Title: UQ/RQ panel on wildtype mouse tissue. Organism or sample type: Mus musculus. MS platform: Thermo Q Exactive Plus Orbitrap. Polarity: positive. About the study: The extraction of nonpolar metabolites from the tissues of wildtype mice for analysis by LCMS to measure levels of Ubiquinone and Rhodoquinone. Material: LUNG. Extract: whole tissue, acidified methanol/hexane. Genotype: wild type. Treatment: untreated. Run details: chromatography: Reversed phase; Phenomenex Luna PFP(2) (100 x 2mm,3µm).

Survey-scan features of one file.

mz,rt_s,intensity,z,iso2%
971.739,495,2.6e4,-,-
623.377,495,2.5e4,-,-
602.597,495,2.4e4,-,-
665.459,495,6.3e4,-,-
621.434,495,6.1e4,1,-
855.644,495,5.6e4,1,-
799.573,495,5.0e4,1,-
866.700,495,4.8e4,-,-
837.575,495,4.0e4,-,-
926.721,495,4.0e4,-,-
813.616,495,3.8e4,-,-
829.625,495,3.5e4,-,-
803.608,495,3.4e4,1,-
827.608,495,3.3e4,-,-
993.674,495,3.2e4,-,-
707.476,495,3.0e4,-,-
916.694,495,3.0e4,-,-
954.725,495,2.7e4,-,-
965.696,495,2.6e4,-,-
734.570,495,2.6e4,-,-
995.678,495,2.5e4,-,-
963.735,495,2.5e4,-,-
853.578,495,2.5e4,-,-
961.703,495,2.3e4,-,-
842.692,495,3.9e4,-,-
785.588,495,3.2e4,1,-
950.661,495,2.9e4,-,-
801.466,495,2.3e4,-,-
751.505,495,2.3e4,-,-
743.433,495,3.4e4,-,-
872.742,495,3.3e4,-,-
862.631,495,2.9e4,-,-
709.506,495,5.4e4,-,-
839.661,496,3.6e4,-,-
679.471,496,3.5e4,-,-
947.734,496,2.4e4,-,-
839.672,496,2.7e4,-,-
615.592,496,5.3e4,-,-
751.491,496,2.5e4,-,-
811.583,496,2.5e4,-,-
677.473,496,3.9e4,-,-
683.380,496,3.5e4,-,-
801.449,496,2.7e4,-,-
743.422,496,4.2e4,-,-
923.630,496,3.5e4,-,-
901.690,496,3.2e4,-,-
661.452,496,2.3e4,-,-
818.592,496,2.3e4,-,-
924.748,497,4.7e4,-,-
930.714,497,2.9e4,-,-
815.639,497,2.8e4,-,-
639.336,497,5.5e4,-,-
773.555,497,3.9e4,-,-
619.430,497,5.6e4,-,-
967.652,497,5.5e4,1,-
731.542,497,5.3e4,-,-
926.704,497,5.1e4,-,-
945.729,497,5.0e4,-,-
647.461,497,4.7e4,-,-
900.754,497,4.5e4,-,-
785.580,497,4.5e4,-,-
842.692,497,4.4e4,-,-
840.681,497,4.4e4,-,-
688.391,497,3.6e4,-,-
861.612,497,3.5e4,-,-
793.547,497,3.1e4,-,-
644.371,497,3.1e4,-,-
955.724,497,3.1e4,-,-
965.724,497,3.0e4,-,-
827.599,497,3.0e4,1,-
890.642,497,3.0e4,-,-
797.546,497,2.9e4,-,-
959.714,497,2.8e4,-,-
830.641,497,2.8e4,-,-
888.740,497,2.8e4,-,-
788.604,497,2.8e4,-,-
675.505,497,2.7e4,-,-
851.573,497,2.7e4,-,-
758.450,497,2.6e4,-,-
954.718,497,2.5e4,-,-
847.641,497,2.4e4,-,-
849.586,497,2.4e4,-,-
644.494,497,2.8e4,-,-
847.627,497,2.5e4,-,-
765.515,497,2.3e4,-,-
861.638,497,4.0e4,-,-
963.734,497,2.7e4,-,-
758.590,497,2.7e4,-,-
756.552,497,2.4e4,-,-
967.646,498,3.7e4,-,-
743.434,498,3.4e4,-,-
930.717,498,2.6e4,-,-
639.352,498,4.2e4,-,-
811.583,498,2.5e4,-,-
753.498,498,2.7e4,-,-
675.492,498,2.4e4,-,-
701.408,499,3.4e4,-,-
855.650,499,3.9e4,-,-
621.438,500,6.6e4,-,-
701.397,500,4.7e4,-,-
